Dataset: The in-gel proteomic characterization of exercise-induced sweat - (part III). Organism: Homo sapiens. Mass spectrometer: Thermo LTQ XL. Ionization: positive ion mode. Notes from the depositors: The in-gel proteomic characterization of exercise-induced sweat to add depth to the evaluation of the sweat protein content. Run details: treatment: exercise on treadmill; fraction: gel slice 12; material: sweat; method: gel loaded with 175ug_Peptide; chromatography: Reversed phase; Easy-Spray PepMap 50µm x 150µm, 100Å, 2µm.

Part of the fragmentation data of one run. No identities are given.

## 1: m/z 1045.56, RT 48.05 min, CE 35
       mz Abund [%]
  1027.62       100
  1015.64        32
  1028.62        30
  1001.77        22
   758.53        10
  1009.51         9
  1010.54         9
   741.55         7
   521.22         7
   997.64         6
   845.65         5
  1011.49         5
   983.66         4
   828.44         4
  1016.69         4
   539.10         4
   634.35         4
   810.53         3
   979.91         3
   652.24         3
  1001.06         3
   932.62         3
   698.60         3
   930.94         3
   408.31         3
   827.60         3
   573.40         3
   644.44         3

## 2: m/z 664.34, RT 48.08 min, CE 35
       mz Abund [%]
   647.37       100
   646.41        70
   636.32        43
   551.27        25
   645.64        19
   629.24        17
   619.48        15
   550.14         7
   628.14         6
   618.68         6
   478.27         6
   347.24         5
   533.30         5
   324.26         5
   535.35         5
   365.28         5
   611.10         4
   534.30         4
   252.28         4
   517.15         4
   516.18         4
   523.42         4
   604.91         4
   620.46         3
   617.52         3
   578.62         3
   602.49         3
   436.83         3

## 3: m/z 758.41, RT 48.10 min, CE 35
       mz Abund [%]
   740.42       100
   741.47        77
   714.59        31
   698.80        13
   698.07        13
   723.47        11
   680.44        10
   480.32         9
   696.54         9
   643.99         9
   567.26         9
   566.37         8
   722.53         8
   721.85         6
   673.13         6
   601.37         6
   584.43         6
   573.30         6
   382.95         6
   479.35         5
   713.43         5
   724.52         5
   749.00         5
   270.20         5
   549.27         5
   521.30         5
   497.38         5
   681.52         5

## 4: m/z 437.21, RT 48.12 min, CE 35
       mz Abund [%]
   419.10       100
   409.37        81
   249.14        55
   267.05        52
   324.14        20
   352.11        11
   221.12        10
   392.28         9
   408.68         9
   420.20         8
   391.12         7
   156.21         6
   343.04         6
   251.24         5
   264.14         5
   393.16         5
   401.16         4
   263.00         4
   177.96         4
   290.15         4
   206.05         4
   416.96         4
   306.11         3
   365.00         3
   336.15         3
   378.16         3
   323.29         3
   406.82         2

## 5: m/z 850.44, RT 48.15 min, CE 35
       mz Abund [%]
   779.33       100
   833.37        87
   664.29        58
   718.46        49
   832.31        43
   605.38        34
   831.49        23
   551.20        18
   817.82        16
   762.30        15
   735.86        13
   639.47        12
   815.21        11
   647.25        11
   814.09        10
   526.33        10
   790.73        10
   690.36         9
   816.53         9
   722.37         9
   740.46         8
   619.42         8
   646.34         8
   827.67         8
   491.23         7
   534.29         7
   818.73         7
   761.40         6

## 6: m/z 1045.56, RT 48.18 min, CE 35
       mz Abund [%]
  1027.64       100
  1028.65        47
  1015.62        34
  1001.65        32
  1026.93        19
   758.50        18
   741.49        11
  1009.51        10
  1010.49         8
   827.51         8
   997.57         7
   930.81         6
   845.47         6
   931.66         6
   521.38         6
  1014.99         5
  1011.52         5
   391.11         5
   408.37         5
  1008.19         5
   810.58         5
   503.21         4
   998.78         4
   590.56         4
   723.63         4
   634.32         4
   932.56         4
   698.66         3

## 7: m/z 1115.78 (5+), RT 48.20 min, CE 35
       mz Abund [%]
  1103.28       100
  1099.68        73
  1228.84        31
  1175.51        25
  1285.72        24
  1343.56        23
  1256.97        22
  1098.73        21
  1229.46        21
  1201.66        20
  1045.62        19
  1095.07        18
  1056.40        18
   932.58        17
  1200.28        17
  1184.31        16
   836.76        14
  1224.51        14
  1445.61        13
   964.05        13
  1446.47        13
  1093.28        12
  1414.36        12
  1225.36        12
  1097.63        11
  1171.12        11
   950.90        11
   964.79        11

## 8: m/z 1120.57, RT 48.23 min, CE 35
       mz Abund [%]
  1102.57       100
  1103.47       100
  1007.53        79
  1092.67        54
   878.41        26
  1075.56        24
  1021.50        23
  1101.81        23
  1085.75        20
   989.33        18
   991.51        15
   990.57        14
  1084.87        13
   893.60        12
   890.52        11
   779.44        11
  1006.60        11
   973.55        11
  1107.60        11
   860.58        10
  1091.79        10
   664.52         9
  1074.78         9
   765.53         9
   934.45         9
  1104.57         8
  1098.00         7
  1063.39         7

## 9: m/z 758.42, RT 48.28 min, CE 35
       mz Abund [%]
   741.51       100
   740.51        79
   714.45        44
   739.82        38
   698.66        20
   566.26        18
   480.33        14
   722.56        13
   697.90        13
   724.36        10
   723.44        10
   497.21        10
   549.44        10
   721.80         9
   643.73         9
   548.36         8
   680.48         8
   696.55         8
   713.48         8
   681.47         8
   479.17         7
   673.65         7
   521.34         7
   365.18         7
   434.23         7
   601.42         7
   602.33         6
   705.61         6

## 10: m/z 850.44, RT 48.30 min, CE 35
       mz Abund [%]
   779.35       100
   833.50        74
   831.87        44
   718.41        42
   664.41        39
   832.80        38
   605.40        27
   551.37        12
   639.53        12
   740.53        12
   647.36        11
   818.32         9
   827.74         8
   722.49         8
   735.68         8
   762.47         8
   814.98         7
   491.35         7
   790.76         7
   817.55         7
   829.94         6
   813.93         6
   734.53         6
   636.29         6
   761.67         5
   413.27         5
   619.41         5
   646.45         5

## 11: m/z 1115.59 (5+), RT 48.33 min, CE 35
       mz Abund [%]
  1103.36       100
  1099.86        69
  1229.05        51
  1098.95        36
  1343.43        35
  1257.18        29
  1200.05        25
  1056.43        24
   932.50        23
  1045.63        21
  1212.98        21
  1175.57        21
  1285.87        20
  1446.15        20
  1201.83        19
  1093.44        18
   942.85        18
  1184.28        16
  1201.07        16
   845.46        16
  1159.37        15
  1208.90        14
   964.70        14
  1209.81        13
   958.94        13
  1095.54        13
  1224.86        13
  1147.17        12

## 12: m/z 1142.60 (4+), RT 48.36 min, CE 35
       mz Abund [%]
  1437.56       100
  1438.53        55
  1126.81        40
   958.96        39
  1201.81        38
   932.40        37
  1045.58        32
  1258.90        31
   951.40        29
  1076.07        25
  1212.83        24
  1201.08        21
   953.35        21
   758.42        20
  1175.48        20
  1127.77        20
   836.57        20
  1259.70        20
  1251.55        20
   933.51        20
  1338.06        19
  1694.87        19
  1314.90        19
  1429.06        18
   837.25        18
  1695.92        18
  1169.91        17
  1332.04        17

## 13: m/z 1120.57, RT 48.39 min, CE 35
       mz Abund [%]
  1102.58       100
  1103.59        81
  1092.61        64
  1007.52        60
   878.44        22
  1021.59        19
  1075.65        18
   989.36        16
  1084.88        14
  1085.63        14
   860.28        14
  1006.78        13
   991.60        12
   664.47        11
  1101.66        10
   779.47        10
   890.43         9
  1098.67         9
   973.44         8
  1091.59         8
   893.55         8
   765.36         8
   934.56         8
  1074.47         8
   775.44         7
   793.45         7
   551.21         7
  1105.33         7

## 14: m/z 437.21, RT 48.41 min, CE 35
       mz Abund [%]
   409.29       100
   419.20        95
   249.15        66
   267.06        56
   418.55        25
   324.13        25
   221.10        16
   352.17        12
   251.13         9
   290.21         9
   156.12         9
   391.05         9
   420.10         8
   393.01         6
   417.05         6
   264.22         6
   392.13         6
   263.06         6
   336.22         6
   343.17         5
   436.90         5
   401.02         5
   408.33         5
   300.14         4
   178.05         4
   206.15         4
   375.14         3
   395.90         3

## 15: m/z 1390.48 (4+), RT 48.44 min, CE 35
       mz Abund [%]
  1632.69       100
  1480.58        88
  1594.72        58
  1561.03        58
  1437.26        58
  1201.54        49
  1372.79        48
  1315.79        44
  1438.10        43
  1670.28        43
   932.56        42
  1505.63        41
   951.24        41
  1343.50        39
  1202.46        37
  1594.06        34
  1589.00        33
  1045.63        33
  1555.00        33
  1517.54        30
  1523.72        30
  1829.69        30
   952.11        27
  1561.72        25
   758.52        24
  1556.67        23
  1555.72        23
  1627.40        23

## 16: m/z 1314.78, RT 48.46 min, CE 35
       mz Abund [%]
  1296.65       100
  1270.67        47
  1297.68        39
  1254.96        34
  1140.64        26
   939.67        25
  1284.80        25
  1279.85        20
  1158.82        16
  1278.69        16
  1053.56        15
  1236.76        14
   826.53        13
  1254.14        12
   921.65        12
   758.50        10
  1252.61         9
  1157.81         9
   539.40         9
  1122.62         9
  1045.66         9
  1250.93         8
   932.58         7
  1285.90         7
   557.50         7
   845.67         6
  1237.87         6
   725.56         5

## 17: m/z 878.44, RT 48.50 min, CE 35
       mz Abund [%]
   860.62       100
   861.50        86
   765.34        63
   850.54        59
   833.46        21
   859.79        19
   843.50        16
   761.45        15
   551.26        14
   779.47        12
   664.39        11
   849.90        11
   763.55        11
   832.45         8
   666.32         8
   747.63         7
   748.47         7
   650.40         7
   651.38         7
   579.34         7
   692.49         6
   842.60         6
   749.48         6
   762.51         5
   741.45         5
   480.35         5
   744.28         5
   834.55         5

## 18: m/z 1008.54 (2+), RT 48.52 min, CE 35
       mz Abund [%]
   951.32       100
   836.71        82
   932.57        58
  1201.76        54
  1045.60        49
   971.51        46
  1084.55        29
   990.69        28
   991.63        28
   758.51        26
  1314.85        23
   845.60        18
   933.63        17
   972.51        16
   942.46        15
  1046.68        14
  1202.85        14
   989.62        13
   601.64        12
   827.64        10
   780.08        10
   658.21        10
  1171.53         9
  1085.73         8
   975.86         7
   943.23         7
  1427.93         7
   976.79         7

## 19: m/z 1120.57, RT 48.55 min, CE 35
       mz Abund [%]
  1103.57       100
  1102.52        86
  1007.53        73
  1092.57        44
  1085.63        19
   989.46        19
  1101.40        19
   878.45        18
  1021.42        17
  1075.56        17
  1006.79        16
   991.57        16
   890.44        13
  1074.42        12
  1097.70        11
   860.36        11
   793.37         9
   990.41         9
   934.41         9
   551.10         9
  1091.88         8
   765.31         8
   893.34         8
  1005.58         8
  1098.75         8
  1076.76         7
   906.48         7
  1104.62         7

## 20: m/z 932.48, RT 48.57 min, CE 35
       mz Abund [%]
   914.51       100
   902.49        46
   915.54        42
   888.57        20
   896.09        15
   741.44        15
   913.50        15
   758.46        13
   884.50        11
   817.96         9
   897.64         8
   521.23         8
   885.73         7
   887.96         7
   870.70         7
   896.94         6
   359.19         6
   871.84         6
   867.65         6
   503.32         5
   918.74         5
   661.52         4
   698.32         4
   835.40         4
   471.94         4
   408.12         4
   872.83         4
   573.47         4

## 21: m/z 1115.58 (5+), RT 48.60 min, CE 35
       mz Abund [%]
  1099.30       100
  1103.18        94
  1100.05        68
  1098.62        42
   951.30        32
  1045.58        32
  1229.14        30
  1343.67        30
  1224.65        28
  1175.47        27
  1201.75        27
  1200.35        26
   932.49        24
  1097.54        23
  1043.40        21
  1056.00        21
  1266.85        21
   942.82        20
   964.19        20
  1257.12        20
  1285.71        20
   837.06        19
  1093.79        18
   758.40        17
  1209.08        16
   836.43        16
  1183.73        16
  1185.66        15

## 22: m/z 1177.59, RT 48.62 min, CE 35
       mz Abund [%]
  1159.68       100
  1160.68        66
  1064.59        57
  1149.57        50
   878.47        43
  1102.55        23
   860.46        20
  1142.62        18
  1132.57        17
  1078.64        17
   861.54        15
   991.59        15
  1159.08        15
   973.54        13
   963.26        12
  1141.52        12
  1046.60        12
   761.50        11
   836.58         9
   664.38         9
  1062.90         8
  1007.45         8
  1133.68         8
   850.25         8
  1118.93         8
  1061.79         8
  1063.99         8
  1157.22         7

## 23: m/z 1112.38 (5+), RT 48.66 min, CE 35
       mz Abund [%]
  1225.15       100
  1053.17        49
  1171.64        32
  1282.09        32
   958.79        31
  1344.07        31
  1437.56        30
  1438.58        30
  1196.03        27
  1201.85        27
  1253.61        25
  1196.66        23
  1045.65        23
   932.52        21
   959.50        21
   836.74        19
  1334.43        19
  1220.95        18
  1138.91        17
  1201.16        17
  1258.88        16
  1252.80        15
  1008.79        14
   951.82        14
  1251.18        13
  1065.39        13
   758.61        12
   952.95        12

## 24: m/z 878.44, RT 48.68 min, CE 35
       mz Abund [%]
   861.49       100
   860.49        67
   850.57        55
   765.61        45
   859.84        29
   764.96        20
   843.58        17
   833.42        16
   761.38        15
   551.22        12
   664.26        12
   779.48        11
   692.42        10
   763.49         9
   842.71         7
   849.89         7
   651.39         6
   748.34         6
   650.45         6
   749.42         6
   832.45         5
   666.28         5
   579.45         5
   480.26         5
   747.39         5
   741.48         5
   733.41         4
   762.43         4

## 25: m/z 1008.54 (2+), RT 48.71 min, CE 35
       mz Abund [%]
   836.80       100
   951.79        81
   932.53        69
  1045.63        63
   951.05        58
  1201.76        53
   971.51        49
   991.46        42
  1084.53        32
   758.51        30
  1202.78        26
   845.55        25
  1046.65        22
   933.53        22
   972.56        20
   780.09        18
  1314.86        17
   990.49        16
  1085.60        15
   942.42        14
  1315.81        13
  1171.65        13
   837.70        12
   894.36        12
  1240.69        12
   714.68        11
  1427.91        10
   943.38        10

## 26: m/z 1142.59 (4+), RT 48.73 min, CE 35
       mz Abund [%]
  1438.05       100
  1201.52        62
  1045.55        41
  1429.04        38
   951.33        37
   959.22        34
  1437.26        33
   932.47        32
  1259.33        32
  1110.93        28
  1337.89        26
   953.32        25
  1289.00        25
  1251.72        25
  1202.53        23
  1175.37        23
  1332.13        21
   758.44        21
  1046.62        21
  1126.47        20
  1127.17        19
  1169.66        19
   839.28        18
  1438.95        18
  1207.40        18
  1694.98        17
   845.52        17
  1213.56        17

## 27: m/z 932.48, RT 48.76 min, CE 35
       mz Abund [%]
   914.63       100
   915.54        53
   913.87        45
   902.53        42
   888.54        32
   896.34        21
   758.53        17
   741.50        16
   884.60        14
   885.69        10
   521.28         9
   897.59         9
   698.40         7
   663.18         6
   872.56         6
   868.70         6
   359.32         6
   584.47         6
   497.23         5
   740.33         5
   879.47         5
   873.51         5
   853.60         5
   590.39         5
   635.80         5
   880.53         5
   723.08         5
   671.36         5

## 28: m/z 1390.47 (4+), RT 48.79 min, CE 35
       mz Abund [%]
  1438.16       100
  1594.30        84
  1480.44        70
  1632.79        69
  1561.22        67
  1201.88        66
  1315.93        61
  1343.66        59
  1481.24        52
  1588.90        49
   951.22        47
  1505.51        43
  1523.95        38
  1202.89        38
  1556.04        37
  1506.54        36
  1201.23        34
  1281.85        34
  1475.15        34
  1562.09        34
  1120.57        33
   952.09        33
  1555.22        33
   932.46        32
  1522.93        32
  1557.13        32
  1045.76        31
  1358.32        30

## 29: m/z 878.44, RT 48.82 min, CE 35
       mz Abund [%]
   860.72       100
   861.54        84
   765.31        70
   850.50        66
   859.89        37
   833.49        20
   843.45        17
   761.39        16
   551.36        14
   779.35        14
   664.36        14
   692.39        12
   763.50        10
   650.39         9
   832.53         8
   849.82         8
   666.35         8
   579.41         7
   480.16         7
   749.50         7
   842.46         7
   748.42         7
   762.51         7
   741.39         6
   834.63         6
   651.33         6
   747.49         6
   647.34         6

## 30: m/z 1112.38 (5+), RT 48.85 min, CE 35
       mz Abund [%]
  1225.20       100
  1171.56        66
  1196.47        60
  1282.01        56
  1053.33        56
  1201.68        55
  1253.35        44
  1438.33        39
  1343.51        37
   958.74        33
  1224.45        30
  1220.47        30
   953.18        28
   959.45        27
  1045.73        27
  1437.45        26
   932.55        25
  1251.19        24
  1334.99        20
  1143.36        19
   951.87        18
  1344.55        18
  1258.49        17
  1046.67        17
  1334.05        16
  1331.90        16
  1008.87        15
  1248.91        15

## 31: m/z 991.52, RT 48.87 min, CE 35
       mz Abund [%]
   974.63       100
   878.51        82
   973.59        76
   963.59        48
   972.74        34
   860.43        22
   877.66        19
   946.64        19
   956.65        15
   962.97        15
   892.54        14
   876.51        11
   945.72        10
   761.41         9
   777.46         8
   551.27         8
   664.44         7
   861.43         7
   764.44         7
   779.47         7
   805.57         7
   955.98         7
   649.37         7
   692.31         6
   947.65         6
   862.49         6
   763.53         6
   480.29         6

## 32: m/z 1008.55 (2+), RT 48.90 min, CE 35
       mz Abund [%]
   951.30       100
  1045.65        60
   932.52        57
   836.50        52
   971.55        51
  1201.62        51
   990.87        33
   991.69        26
   845.50        25
  1084.56        23
   758.46        23
   837.20        22
  1314.94        21
   780.19        18
  1202.79        16
  1046.70        16
   989.64        15
   976.18        14
   894.39        14
   933.64        12
  1171.67        11
   972.70        11
   993.81        11
  1240.74        10
   601.42         9
   942.72         9
   714.79         8
   827.67         8

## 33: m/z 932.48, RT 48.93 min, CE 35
       mz Abund [%]
   914.66       100
   915.60        52
   902.57        37
   913.86        35
   888.67        25
   758.46        16
   884.55        16
   901.93        15
   896.20        12
   741.36        12
   897.63        12
   872.55        10
   885.71        10
   897.00         9
   911.47         9
   916.74         9
   870.46         8
   898.47         8
   912.51         7
   887.92         7
   867.73         7
   359.34         7
   497.17         6
   908.42         6
   903.69         6
   723.45         6
   827.64         5
   879.08         5

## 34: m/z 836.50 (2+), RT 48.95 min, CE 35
       mz Abund [%]
  1045.68       100
   932.56        86
   818.86        67
   627.47        51
   817.72        48
   740.48        42
   758.48        40
  1201.74        36
   658.21        35
   601.74        35
   827.55        28
   714.56        26
  1046.71        24
   933.65        22
   721.97        19
   809.54        17
   741.49        17
  1202.72        17
   799.74        17
   896.72        15
   914.55        14
   628.49        14
   789.94        14
   780.30        12
   639.60        11
   640.79        11
   715.21        11
   776.48        10

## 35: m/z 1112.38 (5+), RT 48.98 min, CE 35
       mz Abund [%]
  1225.43       100
  1224.64        97
   958.98        90
  1196.56        82
  1053.22        79
  1438.07        71
  1201.93        70
  1171.65        63
  1253.52        62
  1343.59        61
  1281.68        60
   932.56        47
  1045.68        46
  1334.60        38
  1049.67        33
  1220.77        33
   951.82        30
   758.48        28
  1201.20        28
  1251.47        28
   845.52        27
  1143.46        26
  1437.14        26
  1439.00        26
  1282.43        25
   953.00        24
  1158.28        22
  1170.97        22

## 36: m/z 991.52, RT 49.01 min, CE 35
       mz Abund [%]
   973.60       100
   974.61        97
   878.52        93
   963.71        56
   972.73        39
   877.78        28
   892.45        24
   946.63        23
   860.47        22
   963.03        20
   956.52        16
   805.56        12
   777.58        12
   862.52        12
   765.48        11
   945.79        11
   664.52        10
   761.41        10
   551.45         9
   779.46         9
   763.39         9
   876.56         9
   764.47         9
   955.59         8
   861.53         7
   692.51         7
   649.43         7
   579.13         5

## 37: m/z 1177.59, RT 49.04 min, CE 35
       mz Abund [%]
  1159.71       100
  1160.68        85
  1064.44        84
  1149.69        55
  1159.06        54
  1132.87        33
   860.39        29
  1102.65        24
   878.67        21
  1142.54        20
   991.53        19
  1141.54        18
  1048.53        16
   877.98        14
  1161.71        12
   973.13        12
   850.44        12
  1078.88        11
  1133.88        11
  1047.42        10
   761.43        10
   832.47         9
  1007.71         9
   779.38         9
   836.33         9
   946.87         9
  1130.67         8
  1154.89         8

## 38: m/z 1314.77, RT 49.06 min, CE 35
       mz Abund [%]
  1296.73       100
  1297.75        35
  1254.95        30
  1140.71        28
  1284.96        26
  1271.01        15
  1279.54        15
  1053.87        15
  1158.62        15
  1236.53        13
   939.70        12
  1278.77        11
  1270.33        11
   921.65        10
  1254.24        10
  1295.70         9
  1122.62         9
   914.63         9
   758.46         9
  1201.81         8
   826.60         8
   808.53         8
   557.51         8
  1284.34         8
  1157.69         7
  1250.97         7
  1084.59         6
  1214.01         6

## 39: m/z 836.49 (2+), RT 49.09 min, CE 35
       mz Abund [%]
   932.51       100
  1045.64        94
   627.49        66
   818.88        51
   740.53        51
   758.44        50
   827.67        48
   714.84        44
  1201.81        42
  1046.67        41
   818.21        40
   933.52        38
   601.47        31
   819.64        28
   658.24        28
   741.44        27
   759.60        21
  1202.86        21
   809.46        19
   896.55        18
   722.52        17
   742.66        16
   599.57        16
   628.44        13
   790.87        13
   800.06        13
   814.28        13
   815.20        12

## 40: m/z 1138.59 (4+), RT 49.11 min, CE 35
       mz Abund [%]
  1120.60       100
  1121.57        64
  1124.50        58
  1438.02        54
  1201.54        46
  1123.46        43
  1438.92        43
  1118.59        37
  1202.72        35
  1110.59        35
  1441.23        34
  1429.63        33
  1045.54        33
  1106.92        30
   959.22        29
  1046.71        28
  1122.52        28
   932.43        28
   758.44        27
  1063.80        27
  1059.77        27
  1259.65        25
  1428.54        25
  1439.97        24
  1065.88        23
  1678.31        23
  1092.85        23
  1111.80        22

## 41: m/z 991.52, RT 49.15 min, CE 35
       mz Abund [%]
   973.59       100
   878.52        89
   974.51        78
   963.60        55
   972.79        27
   946.56        22
   805.38        20
   962.94        19
   860.55        19
   956.45        19
   892.49        17
   877.43        14
   664.42        11
   862.62        10
   761.41        10
   777.59        10
   861.56         9
   551.39         8
   947.60         8
   854.43         8
   763.55         8
   765.44         7
   876.53         7
   859.72         7
   480.32         6
   649.53         6
   945.72         6
   764.42         6

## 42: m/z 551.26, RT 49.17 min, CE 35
       mz Abund [%]
   534.32       100
   533.17        62
   523.31        22
   252.08        22
   532.37        14
   506.41        12
   516.23        12
   438.18        10
   347.20        10
   437.20         8
   514.99         8
   505.25         6
   457.01         5
   363.29         4
   507.19         4
   409.32         4
   522.65         4
   365.13         4
   530.91         4
   419.32         3
   480.54         3
   466.20         3
   415.17         3
   234.98         3
   381.00         3
   324.17         2
   249.07         2
   493.12         2

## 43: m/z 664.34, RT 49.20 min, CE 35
       mz Abund [%]
   647.37       100
   646.20        95
   636.44        31
   551.23        20
   619.36        16
   629.58        12
   635.77        11
   550.05         9
   628.90         9
   604.89         9
   611.24         8
   618.31         7
   347.39         7
   627.88         7
   533.52         6
   643.94         6
   579.17         5
   535.37         5
   620.21         5
   478.17         4
   433.22         4
   575.38         4
   516.28         4
   437.22         4
   626.00         4
   252.17         4
   570.03         3
   534.31         3

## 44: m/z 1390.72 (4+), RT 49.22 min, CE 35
       mz Abund [%]
  1561.57       100
  1438.17        96
  1480.94        82
  1594.98        63
  1201.55        61
  1633.02        60
  1343.70        58
  1202.47        52
  1523.62        41
  1311.75        36
  1830.24        36
  1670.01        36
   952.02        36
  1362.23        35
  1670.95        35
  1429.22        35
  1543.73        34
   932.57        31
  1439.02        31
  1556.77        31
  1506.17        30
  1555.42        28
  1474.97        28
  1315.87        26
  1374.57        26
  1437.21        25
  1580.67        25
  1373.52        25

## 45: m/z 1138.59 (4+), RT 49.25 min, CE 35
       mz Abund [%]
  1120.74       100
  1437.74        34
  1201.58        28
  1123.66        26
  1045.52        25
  1438.49        23
  1207.41        22
  1110.80        21
   837.28        21
  1289.06        21
  1343.88        21
  1259.33        20
  1431.91        19
  1118.40        19
   959.44        19
  1063.78        19
  1428.77        18
  1092.68        16
  1325.66        16
  1125.85        16
  1122.86        15
  1105.06        15
  1121.88        14
  1094.54        14
  1213.35        13
   953.19        13
  1258.26        13
   953.84        13

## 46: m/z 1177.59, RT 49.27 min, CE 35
       mz Abund [%]
  1160.55       100
  1159.64        91
  1149.62        69
  1064.59        64
   878.56        40
  1158.91        28
  1132.71        22
   991.01        20
  1102.26        17
   861.67        17
  1141.02        16
  1078.42        14
   761.40        14
  1145.43        13
  1046.49        13
   973.68        13
   860.57        13
  1031.56        11
  1156.11        11
  1103.00        11
  1048.61        11
  1131.03        10
  1079.07        10
  1137.39         9
  1057.32         9
  1040.33         9
  1142.63         9
   935.47         9

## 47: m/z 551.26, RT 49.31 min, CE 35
       mz Abund [%]
   534.32       100
   533.18        77
   523.32        28
   516.25        17
   252.13        17
   506.42        13
   438.12        13
   437.15        12
   515.06        11
   347.22         9
   363.12         7
   532.31         7
   507.35         7
   505.60         7
   456.95         6
   409.22         5
   249.19         5
   381.22         5
   324.15         5
   531.11         4
   419.30         4
   480.17         3
   392.32         3
   365.13         3
   267.10         3
   465.16         3
   466.22         3
   414.87         3

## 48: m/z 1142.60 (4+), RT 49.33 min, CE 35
       mz Abund [%]
  1201.75       100
  1438.07        99
  1437.22        78
  1045.57        51
  1124.83        47
   932.49        42
  1251.04        36
   836.83        36
  1122.30        34
  1169.51        31
   958.85        31
  1332.05        31
   839.28        30
  1212.87        28
   998.71        27
  1096.65        26
   951.95        26
  1175.54        26
  1264.98        26
   951.17        25
  1127.04        25
  1556.63        24
  1202.65        24
  1271.35        24
   845.37        23
  1288.83        23
  1203.58        22
   933.59        22

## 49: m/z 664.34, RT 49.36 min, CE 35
       mz Abund [%]
   647.36       100
   646.37        65
   636.50        29
   645.65        27
   619.38        24
   551.20        21
   629.31        13
   627.91        12
   550.00        10
   604.92         9
   618.21         7
   347.23         6
   365.35         6
   644.11         6
   611.17         6
   620.35         6
   478.27         5
   570.87         5
   569.75         5
   252.05         4
   534.16         4
   579.13         4
   341.22         4
   535.29         4
   621.21         3
   533.21         3
   655.00         3
   437.43         3

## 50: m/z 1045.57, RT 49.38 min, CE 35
       mz Abund [%]
  1027.55       100
  1028.55        28
  1015.75        22
  1001.63        21
   758.49        16
   845.61        11
  1009.94         7
   698.43         7
   983.85         7
  1009.20         6
  1010.86         6
   997.69         6
   931.17         6
   521.32         5
  1015.13         5
   810.30         5
   503.40         5
  1016.64         4
  1030.26         4
   741.65         4
   876.72         4
   985.75         4
   573.46         4
  1025.73         4
  1011.74         4
   784.30         4
   914.48         4
   993.75         4

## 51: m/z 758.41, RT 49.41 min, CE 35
       mz Abund [%]
   740.69       100
   739.77        60
   741.53        51
   714.52        31
   698.70        28
   673.26        19
   643.67        17
   480.18        15
   722.21        13
   723.44        12
   622.11        11
   681.26        11
   712.73        10
   663.59         9
   567.39         8
   713.62         8
   548.35         8
   566.34         8
   697.03         8
   583.88         7
   698.01         7
   711.72         7
   737.90         7
   601.21         7
   680.31         7
   497.31         7
   696.21         6
   270.13         6
